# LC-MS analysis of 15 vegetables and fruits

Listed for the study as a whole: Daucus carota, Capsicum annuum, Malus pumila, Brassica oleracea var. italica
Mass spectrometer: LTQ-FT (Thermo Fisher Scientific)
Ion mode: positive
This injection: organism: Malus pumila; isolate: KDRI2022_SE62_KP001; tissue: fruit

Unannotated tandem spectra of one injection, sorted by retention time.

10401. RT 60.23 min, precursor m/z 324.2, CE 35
268.1; 1000

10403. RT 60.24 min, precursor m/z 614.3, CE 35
221.0; 91
268.2; 208
309.1; 122
325.2; 95
360.3; 151
367.1; 93
388.4; 139
426.4; 201
439.1; 112
472.2; 107
517.6; 118
522.3; 145
537.0; 317
538.0; 118
547.2; 207
568.3; 181
572.6; 433
590.5; 235
592.0; 185
596.0; 1000
597.0; 316
598.1; 299

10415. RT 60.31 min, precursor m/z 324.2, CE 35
268.2; 1000

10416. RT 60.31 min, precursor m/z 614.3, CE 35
261.3; 183
284.4; 174
309.6; 175
394.3; 162
415.4; 170
417.7; 427
442.0; 154
458.4; 139
467.4; 184
469.5; 150
473.2; 167
484.3; 139
498.6; 180
526.3; 161
555.4; 324
559.9; 150
566.4; 239
572.9; 148
575.9; 143
590.8; 463
595.6; 174
596.5; 1000

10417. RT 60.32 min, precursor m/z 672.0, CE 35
234.9; 212
281.0; 285
309.0; 235
363.5; 159
418.8; 159
497.0; 325
499.7; 155
512.5; 251
523.4; 251
567.3; 1000
573.4; 199
583.4; 284
592.0; 199
593.5; 152
600.4; 255
611.2; 222
613.3; 203
625.2; 465
639.3; 307
653.2; 938
655.6; 361
671.7; 155

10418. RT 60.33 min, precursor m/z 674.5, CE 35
233.0; 73
251.2; 234
266.2; 290
311.2; 69
353.8; 125
367.5; 77
447.3; 84
450.3; 73
481.4; 136
494.6; 174
512.4; 1000
541.3; 156
546.8; 134
593.9; 266
608.7; 148
632.7; 85
636.2; 82
645.1; 144
651.3; 236
656.1; 431
657.0; 293
657.8; 66

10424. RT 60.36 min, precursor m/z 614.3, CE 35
195.0; 293
307.2; 460
332.3; 295
348.6; 302
359.1; 325
400.7; 297
428.7; 402
454.2; 331
456.3; 270
463.0; 307
506.0; 330
514.8; 301
518.7; 418
554.4; 387
557.1; 586
560.2; 287
576.9; 319
578.1; 763
579.1; 288
587.6; 374
596.8; 1000
604.6; 845

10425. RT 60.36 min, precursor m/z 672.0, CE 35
267.2; 219
409.1; 226
421.2; 248
463.3; 451
491.1; 494
535.6; 223
536.9; 236
542.2; 229
548.2; 253
551.9; 403
567.2; 1000
568.9; 614
577.7; 195
581.6; 188
596.2; 292
611.5; 724
613.5; 234
637.6; 194
639.4; 966
641.7; 204
655.4; 467
661.9; 263

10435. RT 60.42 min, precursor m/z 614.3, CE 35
204.2; 99
263.9; 109
285.0; 181
303.0; 117
317.2; 101
341.1; 164
365.6; 107
370.5; 92
424.6; 197
428.3; 295
455.8; 158
516.4; 334
547.4; 208
555.1; 360
569.2; 192
570.3; 104
578.0; 128
586.6; 110
593.4; 275
595.4; 292
596.3; 1000
597.4; 123

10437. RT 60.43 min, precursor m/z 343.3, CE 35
307.2; 66
325.2; 1000

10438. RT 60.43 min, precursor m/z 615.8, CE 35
191.1; 384
194.8; 307
237.2; 297
313.3; 506
324.0; 226
366.9; 435
383.2; 233
399.3; 540
408.3; 343
435.2; 308
447.4; 350
454.1; 303
469.2; 328
485.4; 277
495.3; 272
516.1; 496
541.4; 388
567.0; 224
570.8; 228
579.6; 495
597.1; 1000
597.8; 590

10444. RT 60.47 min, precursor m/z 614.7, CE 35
184.0; 197
269.3; 200
286.0; 199
353.5; 114
387.0; 103
442.6; 276
452.4; 209
466.5; 255
485.7; 442
516.9; 155
527.5; 221
541.3; 108
550.1; 182
551.4; 149
552.2; 123
576.9; 217
577.8; 897
584.8; 526
590.8; 355
596.1; 1000
597.3; 550
604.3; 451
